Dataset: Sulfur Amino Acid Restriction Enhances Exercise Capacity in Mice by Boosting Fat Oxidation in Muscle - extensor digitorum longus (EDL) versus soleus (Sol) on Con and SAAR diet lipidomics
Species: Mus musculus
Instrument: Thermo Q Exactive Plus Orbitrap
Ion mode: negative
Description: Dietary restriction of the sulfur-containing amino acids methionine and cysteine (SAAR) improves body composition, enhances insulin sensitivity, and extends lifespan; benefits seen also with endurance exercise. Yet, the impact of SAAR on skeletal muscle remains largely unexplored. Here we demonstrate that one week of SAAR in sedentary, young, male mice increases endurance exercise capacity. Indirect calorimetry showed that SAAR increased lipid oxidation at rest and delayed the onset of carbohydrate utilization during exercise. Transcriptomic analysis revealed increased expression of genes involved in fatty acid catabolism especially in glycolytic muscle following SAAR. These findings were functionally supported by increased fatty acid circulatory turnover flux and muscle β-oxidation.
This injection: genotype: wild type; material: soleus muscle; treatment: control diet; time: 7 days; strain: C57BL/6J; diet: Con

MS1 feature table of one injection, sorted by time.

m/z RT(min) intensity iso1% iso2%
467.239 10.75 1.0e5 22 -
399.221 10.75 6.7e4 - -
361.192 10.75 5.6e4 - -
549.242 10.75 5.4e4 - -
477.213 10.75 4.9e4 - -
691.962 10.75 3.1e4 - -
255.364 10.75 3.1e4 - -
443.194 10.75 2.7e4 - -
232.925 10.75 1.8e4 - -
465.341 10.75 1.8e4 - -
388.211 10.78 3.4e4 - -
365.268 10.78 3.1e4 - -
661.543 10.80 6.5e4 - -
303.064 10.80 6.3e4 58 -
325.275 10.80 4.4e4 - -
761.591 10.80 4.2e4 - -
255.087 10.80 3.6e4 - -
248.080 10.80 3.4e4 - -
567.297 10.80 2.6e4 - -
393.278 10.83 8.5e4 - -
848.567 10.83 7.2e4 55 -
520.139 10.83 5.8e4 - -
280.958 10.83 2.8e4 - -
289.033 10.83 2.5e4 - -
245.984 10.83 2.3e4 - -
218.877 10.85 6.0e4 - -
821.644 10.85 4.3e4 - -
333.156 10.85 4.0e4 - -
343.140 10.85 3.9e4 - -
297.135 10.85 3.9e4 - -
221.889 10.87 1.8e5 - -
559.473 10.87 1.2e5 - -
983.876 10.87 1.1e5 64 -
664.965 10.87 1.0e5 41 -
219.856 10.87 9.0e4 - -
581.456 10.87 7.4e4 - -
215.129 10.87 7.2e4 - -
283.119 10.87 7.2e4 - -
224.827 10.87 6.7e4 - -
317.161 10.87 6.6e4 - -
414.079 10.87 6.6e4 - -
431.194 10.87 6.3e4 - -
295.155 10.87 6.2e4 - -
279.163 10.87 6.1e4 - -
488.151 10.87 5.9e4 - -
323.150 10.87 2.7e4 - -
646.954 10.87 2.3e4 - -
587.266 10.87 2.2e4 - -
473.283 10.90 1.8e5 32 -
395.195 10.90 1.2e5 - -
435.314 10.90 1.1e5 - -
353.210 10.90 1.1e5 - -
294.179 10.90 1.1e5 - -
393.268 10.90 9.8e4 - -
477.198 10.90 8.4e4 - -
779.465 10.90 8.1e4 31 -
323.221 10.90 7.9e4 - -
893.681 10.90 7.9e4 - -
311.151 10.90 7.5e4 - -
381.338 10.90 6.4e4 - -
673.469 10.90 6.1e4 - -
760.280 10.90 6.1e4 - -
422.215 10.90 5.1e4 - -
656.562 10.90 3.2e4 - -
415.234 10.90 3.1e4 - -
478.083 10.90 3.0e4 - -
307.157 10.90 2.3e4 - -
747.557 10.90 2.2e4 - -
285.171 10.90 2.2e4 - -
221.082 10.90 2.0e4 - -
223.850 10.90 2.0e4 - -
665.248 10.90 1.7e4 - -
236.105 10.92 1.7e5 - -
340.212 10.92 1.3e5 - -
219.892 10.92 1.1e5 - -
433.113 10.92 1.0e5 - -
355.159 10.92 1.0e5 - -
583.245 10.92 1.0e5 - -
351.221 10.92 9.1e4 - -
631.421 10.92 9.0e4 - -
460.344 10.92 8.9e4 - -
313.239 10.92 7.8e4 - -
254.843 10.92 7.5e4 - -
758.957 10.92 7.0e4 70 -
815.604 10.92 6.2e4 - -
325.166 10.92 5.9e4 - -
679.628 10.92 5.8e4 - -
211.098 10.92 5.3e4 - -
251.129 10.92 5.2e4 - -
411.348 10.92 5.1e4 - -
225.113 10.92 5.1e4 - -
413.221 10.92 5.0e4 - -
662.970 10.92 5.0e4 56 -
315.254 10.92 3.5e4 - -
476.085 10.92 3.2e4 - -
343.177 10.92 3.0e4 - -
253.108 10.92 3.0e4 - -
627.413 10.92 2.6e4 - -
993.791 10.92 2.5e4 - -
355.176 10.92 2.4e4 - -
